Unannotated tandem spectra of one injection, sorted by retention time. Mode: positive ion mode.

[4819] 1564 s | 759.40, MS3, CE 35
m/z;Int. %
741.621;30.7
740.848;8.1
723.598;12.4
658.024;6.2
640.321;10.1
587.295;44.2
583.115;6.9
569.233;91.3
559.655;28.8
552.220;8.4
551.239;100.0
543.342;14.1
542.346;13.3
541.092;6.6
525.455;6.7
470.228;26.9
452.257;8.8
440.223;21.2
423.162;11.1
399.286;19.9
340.880;10.1
300.117;9.5

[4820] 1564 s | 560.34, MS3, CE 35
m/z;Int. %
542.390;100.0
541.478;21.0
524.936;3.8
523.803;4.3
422.727;2.9
376.035;4.0
375.193;3.8
357.167;6.5
328.143;5.0

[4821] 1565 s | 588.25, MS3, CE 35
m/z;Int. %
570.320;100.0
552.395;42.3
543.159;2.6
542.366;3.0
534.335;7.0
526.232;4.1
524.132;3.0
483.490;2.6
480.622;2.3
479.617;3.6
475.320;2.5
473.572;2.3
457.264;3.5
441.107;4.1
437.337;6.1
358.131;21.6
346.178;16.9
344.132;2.2
328.255;3.6
326.289;6.6
298.131;3.2
245.038;2.8

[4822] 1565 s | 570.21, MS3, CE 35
m/z;Int. %
553.293;6.8
552.368;100.0
542.498;2.6
534.316;15.1
526.273;3.1
524.355;22.5
485.331;17.8
462.353;5.3
457.290;31.2
441.211;30.4
439.125;11.6
437.112;20.9
405.239;12.1
394.846;3.6
358.205;30.4
344.414;4.4
338.085;10.0
328.286;24.2
310.381;7.3
279.536;31.0
219.252;15.9
169.233;8.9

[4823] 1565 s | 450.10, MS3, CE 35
m/z;Int. %
443.576;5.1
442.056;41.4
441.126;100.0
435.264;12.6
432.909;7.4
428.125;10.1
427.257;7.2
419.080;12.4
394.027;13.6
393.377;4.7
385.999;5.0
385.388;6.8
384.765;10.5
368.404;23.7
366.860;9.5
357.192;3.9
353.638;4.1
351.158;4.1
297.617;13.4
181.132;6.0
169.127;4.0
128.887;6.8

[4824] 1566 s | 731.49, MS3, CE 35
m/z;Int. %
714.462;28.8
713.499;100.0
695.612;8.5
659.496;6.0
607.568;4.8
601.031;2.7
600.352;20.6
582.721;11.5
565.217;20.2
555.288;3.4
554.464;3.3
547.420;2.9
536.079;5.4
519.331;3.8
474.075;3.1
471.490;2.9
454.279;3.3
453.199;5.5
411.345;3.5
375.089;3.2
357.478;3.9
343.152;3.8

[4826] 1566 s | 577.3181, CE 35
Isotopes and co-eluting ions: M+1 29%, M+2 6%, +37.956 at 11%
m/z;Int. %
560.260;5.2
559.318;19.9
542.372;4.6
541.343;15.4
523.305;3.5
461.296;20.7
460.229;100.0
443.266;10.8
442.194;43.9
432.251;5.7
425.215;5.5
424.208;20.2
406.263;2.1
389.235;3.8
377.176;3.6
371.283;5.3
361.243;2.8
343.177;3.1

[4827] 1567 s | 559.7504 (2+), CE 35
m/z;Int. %
973.398;4.5
972.489;100.0
955.491;10.8
954.485;23.9
937.459;3.7
859.467;25.1
841.477;2.9
734.341;2.9
730.325;5.8
712.922;3.3
633.438;5.2
615.374;23.9
597.268;3.5
550.684;7.7
541.964;11.0
510.568;2.8
504.331;20.6
486.861;10.9
486.140;5.1
477.597;2.7
385.157;4.7
260.121;5.2

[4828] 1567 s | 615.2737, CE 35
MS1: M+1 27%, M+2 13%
m/z;Int. %
598.568;3.5
597.331;63.6
571.419;41.7
536.209;2.4
527.376;2.6
517.349;3.6
516.270;100.0
498.251;10.9
472.354;5.7
470.221;2.6
427.413;2.9
415.389;2.9

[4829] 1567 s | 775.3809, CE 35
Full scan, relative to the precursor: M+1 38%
m/z;Int. %
759.402;98.0
658.447;48.0
657.605;5.8
640.231;63.8
622.310;14.4
587.294;87.0
569.222;100.0
563.406;4.5
562.439;13.0
561.304;63.8
560.308;63.1
559.198;37.5
551.338;20.3
543.286;49.1
542.279;75.9
541.256;41.6
532.428;6.1
525.346;11.6
524.341;10.1
470.196;9.6
452.353;4.5
399.369;9.3

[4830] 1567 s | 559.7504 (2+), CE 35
m/z;Int. %
973.436;31.8
972.417;100.0
956.360;4.2
955.495;16.0
954.434;15.8
860.358;8.0
859.339;26.0
841.451;3.7
734.436;4.8
730.341;9.5
633.342;2.9
616.382;3.0
615.357;32.0
597.325;5.3
550.832;7.4
542.603;5.6
541.802;8.9
504.212;16.3
486.580;15.7
389.284;5.3
385.249;4.0
260.245;5.1

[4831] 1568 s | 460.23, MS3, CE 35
m/z;Int. %
442.204;100.0
432.270;9.9
424.206;45.4
416.287;2.2
414.153;4.0
406.229;2.3
397.259;2.9
361.112;4.3
343.130;3.3
272.145;5.9
259.869;2.1

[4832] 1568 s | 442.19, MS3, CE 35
m/z;Int. %
425.223;26.0
424.206;100.0
414.224;9.5
407.151;14.7
406.242;14.3
398.526;2.2
397.056;16.1
389.223;4.0
380.343;3.3
343.043;34.5
341.080;2.8
325.189;4.8
313.263;2.7
272.028;4.2
254.163;4.6
171.228;2.9

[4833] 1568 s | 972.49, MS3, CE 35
m/z;Int. %
955.553;33.6
954.456;100.0
937.525;11.2
936.518;21.6
861.340;2.7
857.558;3.5
844.507;8.3
827.521;3.3
826.295;8.9
825.644;3.8
808.351;2.5
726.579;2.4
712.713;3.9
698.349;3.2
696.329;2.8
692.453;2.3
680.254;2.7
586.218;2.3
585.284;3.2
584.513;3.5
580.325;3.4
412.319;2.5

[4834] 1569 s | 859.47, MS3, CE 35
m/z;Int. %
842.426;28.6
841.464;100.0
825.318;3.9
824.299;25.1
823.320;27.3
815.714;4.4
781.726;2.8
748.390;9.9
731.221;5.5
713.780;2.8
713.099;2.4
712.474;7.7
698.160;6.3
695.596;2.7
597.883;10.7
580.352;3.1
568.342;2.8
552.509;5.2
486.271;7.2

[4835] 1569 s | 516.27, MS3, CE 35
m/z;Int. %
498.792;17.5
498.154;50.3
486.534;3.6
481.541;3.8
472.370;87.0
445.317;100.0
437.472;3.4
427.041;4.2
397.198;6.6
325.984;10.7

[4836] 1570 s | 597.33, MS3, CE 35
m/z;Int. %
579.409;67.0
576.460;9.1
553.578;10.9
536.538;35.1
526.311;3.2
498.227;100.0
480.466;32.7
454.258;5.4
441.443;12.6
437.358;6.7
427.353;2.4
415.255;3.0
409.423;12.4
254.118;5.1
184.518;17.5

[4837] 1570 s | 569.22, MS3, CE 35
m/z;Int. %
552.276;5.3
551.370;100.0
534.043;10.8
524.357;9.4
482.266;7.4
470.242;9.1
468.055;2.2
464.305;2.3
452.335;4.9
440.254;17.8
422.229;6.4
405.167;2.8
399.125;3.7
394.361;4.1
381.184;5.6
371.471;5.6
353.260;11.2
316.106;6.0
270.318;2.1
254.252;4.0

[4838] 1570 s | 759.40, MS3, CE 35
m/z;Int. %
741.212;45.7
723.460;25.0
658.468;13.0
640.234;5.8
622.299;12.1
589.613;7.0
587.454;67.4
569.310;100.0
551.203;31.6
543.415;8.2
542.521;8.2
534.278;6.4
523.125;5.5
496.354;8.7
484.629;6.5
470.164;14.6
452.052;9.4
440.182;30.3
421.907;10.9
352.948;6.8
300.404;10.1
270.257;7.9

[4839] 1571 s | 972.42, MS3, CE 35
m/z;Int. %
955.470;47.5
954.464;100.0
937.575;19.9
936.680;20.6
928.250;4.0
919.964;4.2
918.461;6.6
883.124;7.3
840.453;3.9
827.680;12.0
826.685;11.0
821.335;6.8
713.700;12.0
712.341;4.1
706.629;7.0
698.387;7.2
680.636;4.2
663.293;4.7
609.287;7.6
584.598;6.3
558.311;4.5
423.194;4.1

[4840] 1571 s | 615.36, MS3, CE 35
m/z;Int. %
598.589;35.0
597.432;100.0
587.302;2.4
580.436;33.3
579.788;35.4
569.495;3.4
563.329;6.3
553.355;5.0
519.298;4.8
504.333;14.3
487.282;2.6
470.172;5.5
469.349;13.7
468.299;2.9
452.462;3.0
451.288;37.0
424.115;4.4
385.141;10.6
368.319;15.9
359.133;5.1

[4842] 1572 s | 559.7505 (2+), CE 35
m/z;Int. %
973.541;5.9
972.434;100.0
955.384;8.2
954.478;15.6
860.106;3.3
859.374;32.3
841.531;2.7
735.446;2.6
734.223;8.3
730.429;9.6
633.459;2.2
615.400;27.0
597.434;4.0
550.725;4.0
542.796;2.8
541.935;12.2
504.340;12.1
487.719;2.3
486.584;13.3
389.263;4.8
385.315;3.1
260.182;6.5

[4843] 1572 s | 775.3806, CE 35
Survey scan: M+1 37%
m/z;Int. %
758.529;6.6
757.709;8.8
657.439;2.0
562.320;4.1
561.369;11.1
560.311;43.9
559.266;100.0
543.038;2.3
542.336;59.3
541.329;70.8
532.386;4.1
531.279;6.9
524.338;9.1
523.260;9.2
514.301;2.8
513.392;3.9
496.224;4.1
491.213;2.3
490.256;4.4
451.974;2.2
345.217;2.2

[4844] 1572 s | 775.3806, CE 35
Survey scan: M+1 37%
m/z;Int. %
759.488;79.3
758.520;13.1
741.496;6.9
723.153;5.3
658.394;42.2
640.382;30.8
622.229;17.7
587.367;51.0
569.374;60.6
562.308;11.0
561.258;26.4
560.323;83.3
559.323;56.6
551.210;16.5
543.308;29.9
542.348;100.0
541.329;31.9
532.427;7.1
524.317;12.1
514.377;4.6
488.204;4.7
470.453;13.6

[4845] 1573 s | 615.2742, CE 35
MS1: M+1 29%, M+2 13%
m/z;Int. %
598.323;8.5
597.276;62.9
572.270;7.5
571.378;36.9
567.112;2.4
536.126;2.8
527.527;3.9
517.435;8.4
516.372;100.0
498.283;9.8
472.235;3.9
470.365;2.3
454.243;2.6
427.198;6.3
415.211;3.2

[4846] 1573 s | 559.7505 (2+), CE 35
m/z;Int. %
973.441;45.6
972.441;100.0
956.489;2.9
955.469;13.8
954.517;13.0
860.455;8.2
859.340;25.5
842.259;3.0
734.397;5.0
730.248;11.2
616.419;3.3
615.344;21.6
597.686;3.5
551.021;5.6
542.489;8.6
541.700;5.4
504.244;20.1
487.303;4.7
486.558;14.7
389.223;5.9
385.293;3.1
260.120;10.4

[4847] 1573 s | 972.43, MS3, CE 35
m/z;Int. %
955.460;36.9
954.481;100.0
944.709;4.4
937.344;19.3
936.500;12.4
919.331;8.0
839.606;7.0
827.347;12.0
826.646;3.7
825.669;6.7
821.438;6.6
809.487;3.7
716.479;4.5
714.428;8.0
710.172;3.4
698.539;6.1
680.651;4.1
609.405;5.5
597.569;3.8
585.300;4.5
470.239;3.8
412.225;3.7

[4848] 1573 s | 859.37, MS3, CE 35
m/z;Int. %
842.393;20.2
841.361;100.0
831.598;3.7
824.555;10.5
823.367;8.5
815.622;3.2
806.270;4.5
730.403;3.9
713.041;3.5
712.234;7.3
675.254;2.9
603.479;3.7
602.442;4.2
598.465;4.8
597.149;10.9
595.434;3.3
585.095;2.4
580.258;3.0
496.558;2.7
452.152;3.3

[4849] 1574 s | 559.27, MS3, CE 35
m/z;Int. %
541.304;100.0
531.286;5.3
523.256;11.7
513.250;2.8
345.221;2.9

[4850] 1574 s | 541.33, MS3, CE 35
m/z;Int. %
524.206;8.4
523.282;100.0
513.419;30.0
506.503;5.2
505.330;20.5
497.282;5.6
496.522;3.8
495.244;4.6
469.911;5.0
440.247;2.5
434.365;2.6
428.225;6.2
422.247;7.3
401.227;5.7
394.040;9.5
383.424;9.2
357.217;4.6
355.114;5.8
345.239;11.9
338.301;2.5
274.154;7.7
231.115;2.6

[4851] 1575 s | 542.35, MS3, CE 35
m/z;Int. %
525.104;7.3
524.345;100.0
514.312;22.3
506.469;12.5
496.299;15.7
479.351;6.2
440.410;5.1
398.294;5.1
355.913;55.5
352.151;10.3
340.087;18.8
312.063;6.1
311.131;31.9
170.920;11.7

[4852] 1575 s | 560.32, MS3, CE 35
m/z;Int. %
542.336;100.0
541.510;4.5
532.528;14.8
524.313;27.3
470.326;2.9

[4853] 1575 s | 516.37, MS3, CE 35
m/z;Int. %
498.364;100.0
486.096;16.4
472.359;82.2
468.371;5.8
445.400;88.9
444.794;7.5
427.135;10.9
398.986;5.3
383.054;2.5

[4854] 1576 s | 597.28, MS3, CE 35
m/z;Int. %
579.219;67.7
561.563;24.2
536.381;47.4
509.501;14.8
498.368;100.0
480.586;53.2
452.335;5.5
441.252;12.7
434.269;51.0
397.393;84.9
391.359;27.3

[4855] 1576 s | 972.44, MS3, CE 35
m/z;Int. %
955.513;36.2
954.494;100.0
938.240;3.0
937.430;14.0
936.495;16.8
920.528;3.4
919.643;5.9
902.354;7.5
844.472;6.6
839.304;4.1
827.424;11.6
825.448;2.7
807.619;7.4
716.381;4.0
710.408;9.4
681.075;2.9
627.447;3.5
609.352;3.9
601.991;3.1
598.456;5.4
486.220;3.2
338.405;6.2

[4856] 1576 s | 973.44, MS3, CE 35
m/z;Int. %
956.428;27.8
955.456;100.0
954.242;10.9
938.501;24.0
937.447;11.2
844.482;11.4
839.214;4.4
827.263;15.1
808.591;3.9
805.102;4.0
715.601;11.1
713.510;15.7
711.456;4.4
696.082;6.3
692.124;4.3
689.730;3.9
602.276;4.3
587.317;6.0
585.341;4.1
550.136;4.6
476.410;6.3
426.306;3.7

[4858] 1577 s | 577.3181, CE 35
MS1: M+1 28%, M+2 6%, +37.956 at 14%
m/z;Int. %
559.319;20.5
541.373;15.0
523.298;5.2
460.214;100.0
442.149;49.8
432.249;8.6
424.218;24.8
406.137;3.1
389.248;4.1
377.256;3.7
371.225;6.1
361.189;3.7
343.125;2.7

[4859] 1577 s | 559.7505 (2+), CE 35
m/z;Int. %
973.383;3.7
972.440;100.0
955.478;7.4
954.435;22.7
859.338;29.8
842.305;2.2
841.429;4.3
734.319;6.8
730.329;10.0
700.952;2.4
633.296;2.7
615.319;27.2
598.315;2.2
597.428;2.2
550.876;4.2
542.400;4.6
541.741;4.6
533.458;2.1
504.243;12.3
486.573;13.3
389.115;5.3
260.199;4.3

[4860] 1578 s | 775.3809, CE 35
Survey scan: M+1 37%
m/z;Int. %
758.420;5.5
757.392;5.9
657.280;3.2
656.550;3.1
562.424;6.3
561.245;15.2
560.282;57.5
559.277;100.0
542.313;45.8
541.292;87.1
532.339;3.5
531.326;6.6
524.399;11.5
523.288;19.4
515.266;2.6
513.332;3.5
506.270;2.4
491.254;3.3
490.376;6.3
470.269;3.4
357.077;2.3
345.226;3.4

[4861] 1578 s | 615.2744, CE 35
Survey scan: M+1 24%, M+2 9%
m/z;Int. %
598.566;7.5
597.370;67.3
585.558;7.4
582.773;8.3
571.341;57.9
569.518;3.8
568.477;3.9
536.306;3.4
530.092;2.2
516.305;100.0
498.395;5.0
479.917;3.6
472.092;13.2
470.335;3.1
427.400;6.1
415.375;2.4
397.413;4.7
337.331;2.5
327.151;4.2

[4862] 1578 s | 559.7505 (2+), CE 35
m/z;Int. %
973.443;37.0
972.435;100.0
955.619;12.3
954.504;14.9
860.492;7.4
859.360;30.5
842.341;3.4
734.262;3.9
730.416;7.5
616.368;5.6
615.403;21.4
597.531;3.9
550.765;7.2
542.871;4.5
542.153;10.6
504.263;19.2
499.452;4.9
487.370;3.2
486.614;13.9
389.246;5.4
385.357;4.2
260.219;8.0

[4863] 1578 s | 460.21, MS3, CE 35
m/z;Int. %
442.227;100.0
432.265;6.1
424.198;45.5
416.375;2.6
415.442;2.8
407.176;3.6
361.224;4.3
359.250;2.6
343.123;2.3
272.187;6.1

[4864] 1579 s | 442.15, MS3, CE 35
m/z;Int. %
425.282;24.2
424.210;100.0
414.296;6.4
407.111;11.4
406.126;16.9
397.334;6.2
396.542;13.8
381.331;2.0
380.264;2.3
379.371;2.9
343.025;32.4
341.302;3.6
325.193;9.1
272.086;6.6
254.213;2.0
242.106;2.4
171.069;2.6

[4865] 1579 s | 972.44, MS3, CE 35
m/z;Int. %
955.462;56.1
954.471;100.0
937.350;10.3
936.316;20.6
861.494;7.8
857.479;3.6
844.426;4.0
826.522;3.6
825.860;4.3
823.141;4.1
821.344;7.1
730.602;3.4
727.171;4.8
716.311;4.0
713.945;3.8
710.177;8.2
698.869;7.6
602.293;3.2
591.801;3.4
588.226;4.1
580.402;3.8
470.339;3.2

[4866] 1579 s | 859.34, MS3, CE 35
m/z;Int. %
842.217;48.5
841.315;100.0
830.461;7.7
824.338;10.5
823.737;22.8
807.763;10.5
789.120;6.1
748.490;20.4
744.724;3.6
731.311;38.0
714.907;15.4
713.115;20.5
708.998;21.7
629.576;2.9
585.665;13.3
578.820;9.1
569.446;4.4
566.399;4.3
496.262;7.8
483.095;3.3
470.209;8.6
284.916;4.0

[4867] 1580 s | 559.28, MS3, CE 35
m/z;Int. %
541.394;100.0
531.347;5.2
523.292;16.7
513.461;5.7
440.381;2.2
397.106;2.3

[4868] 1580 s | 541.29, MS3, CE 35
m/z;Int. %
524.276;6.7
523.394;100.0
513.262;41.8
506.444;7.6
505.258;9.2
498.249;5.3
497.313;7.8
495.414;11.3
478.368;2.6
469.863;2.2
452.256;10.1
439.358;2.3
434.113;3.9
412.141;6.5
410.235;4.3
394.152;9.2
345.134;2.4
269.940;5.0
186.893;2.1

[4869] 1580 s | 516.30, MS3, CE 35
m/z;Int. %
498.510;48.3
472.390;46.9
445.448;100.0
427.370;5.2
399.162;16.0
316.214;3.3

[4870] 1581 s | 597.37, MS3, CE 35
m/z;Int. %
480.370;100.0
441.395;59.4
415.206;34.0

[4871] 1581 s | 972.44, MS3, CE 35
m/z;Int. %
955.481;38.6
954.510;100.0
938.502;6.3
937.522;10.6
936.478;10.4
919.151;2.6
871.640;2.6
857.458;2.7
844.327;4.9
827.197;4.7
826.466;14.8
825.318;2.9
809.875;3.7
807.198;2.7
742.145;3.6
716.236;3.3
714.166;5.5
710.626;3.7
584.285;2.8
570.145;4.5
567.146;4.3
358.319;3.8

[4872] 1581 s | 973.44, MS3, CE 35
m/z;Int. %
956.205;29.1
955.467;100.0
954.536;20.9
938.361;3.6
937.482;6.8
936.339;5.2
919.246;6.5
862.402;15.6
857.408;3.7
845.243;4.8
841.713;7.5
840.668;4.4
839.754;6.4
828.559;4.2
822.585;6.1
809.154;10.1
793.132;5.4
716.985;9.2
699.217;4.0
698.039;15.6
576.475;7.1
499.942;3.9

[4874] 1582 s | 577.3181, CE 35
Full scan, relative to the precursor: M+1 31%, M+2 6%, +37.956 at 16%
m/z;Int. %
559.342;16.5
541.385;16.3
523.259;4.7
460.235;100.0
442.179;53.1
432.231;6.8
424.191;25.4
414.267;2.8
406.201;2.4
389.201;6.0
377.197;4.0
371.243;8.1
361.083;2.4
343.107;3.1

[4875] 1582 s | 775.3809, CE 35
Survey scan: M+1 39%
m/z;Int. %
757.452;12.3
739.353;2.7
656.542;4.6
561.369;15.1
559.329;95.4
543.493;2.3
541.380;100.0
531.353;11.3
523.287;15.6
513.394;6.4
496.197;2.5
490.445;3.7
488.287;4.1
470.294;2.5
412.199;2.1
373.382;2.7
345.131;4.4
327.109;2.2

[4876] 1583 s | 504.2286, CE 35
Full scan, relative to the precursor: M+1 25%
m/z;Int. %
492.743;3.5
491.764;9.0
487.306;5.8
486.208;36.2
469.337;5.4
468.266;4.5
358.110;100.0
340.075;3.7
329.842;6.3
260.205;67.1
245.119;22.6
243.167;2.6
146.921;10.0

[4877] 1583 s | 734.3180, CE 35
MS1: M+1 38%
m/z;Int. %
717.455;3.4
716.322;12.8
699.453;4.1
681.550;2.1
588.232;100.0
570.306;69.1
560.247;12.0
552.367;14.9
542.134;4.2
534.219;2.1
504.248;9.4
475.246;21.2
459.184;2.1
457.194;16.1
441.409;2.0
429.003;2.1
423.203;2.0
358.259;11.5
346.192;7.2
260.177;2.8

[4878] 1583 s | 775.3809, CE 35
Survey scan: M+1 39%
m/z;Int. %
758.390;4.5
757.479;5.9
656.390;3.0
562.317;6.6
561.333;11.5
560.274;42.8
559.302;100.0
542.371;44.8
541.297;79.4
532.383;4.1
531.341;7.9
524.369;7.4
523.342;19.3
513.213;2.6
496.202;2.2
490.263;5.0
470.264;3.2
345.196;5.0

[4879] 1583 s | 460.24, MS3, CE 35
m/z;Int. %
442.233;100.0
432.336;10.4
424.274;42.5
416.359;3.1
415.194;2.1
414.309;2.4
406.236;3.4
361.135;4.8
359.181;3.0
343.172;3.2
341.233;3.3
272.214;8.5

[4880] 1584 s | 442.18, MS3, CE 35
m/z;Int. %
425.252;22.4
424.188;100.0
414.109;10.1
407.193;15.0
406.203;27.7
398.283;4.0
397.298;5.1
396.629;8.0
379.142;3.4
369.265;2.9
343.004;33.6
341.068;2.2
325.236;7.3
271.898;2.5
254.206;4.6

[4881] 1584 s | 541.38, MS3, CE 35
m/z;Int. %
523.279;100.0
513.314;21.3
511.268;2.5
506.223;3.8
505.194;13.5
497.507;2.8
495.313;6.4
477.342;2.4
470.162;8.6
461.332;3.0
452.189;8.0
428.192;2.6
412.202;5.2
394.160;2.9
357.109;2.0
355.139;6.8
345.128;2.5
327.167;7.3

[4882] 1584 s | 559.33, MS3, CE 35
m/z;Int. %
541.265;100.0
531.233;10.3
523.336;10.8
375.295;4.8

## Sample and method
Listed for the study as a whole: food metagenome, blank sample
Mass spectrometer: LTQ-FT (Thermo Fisher Scientific)
This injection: food: Yogurt; organism: food metagenome
Dataset: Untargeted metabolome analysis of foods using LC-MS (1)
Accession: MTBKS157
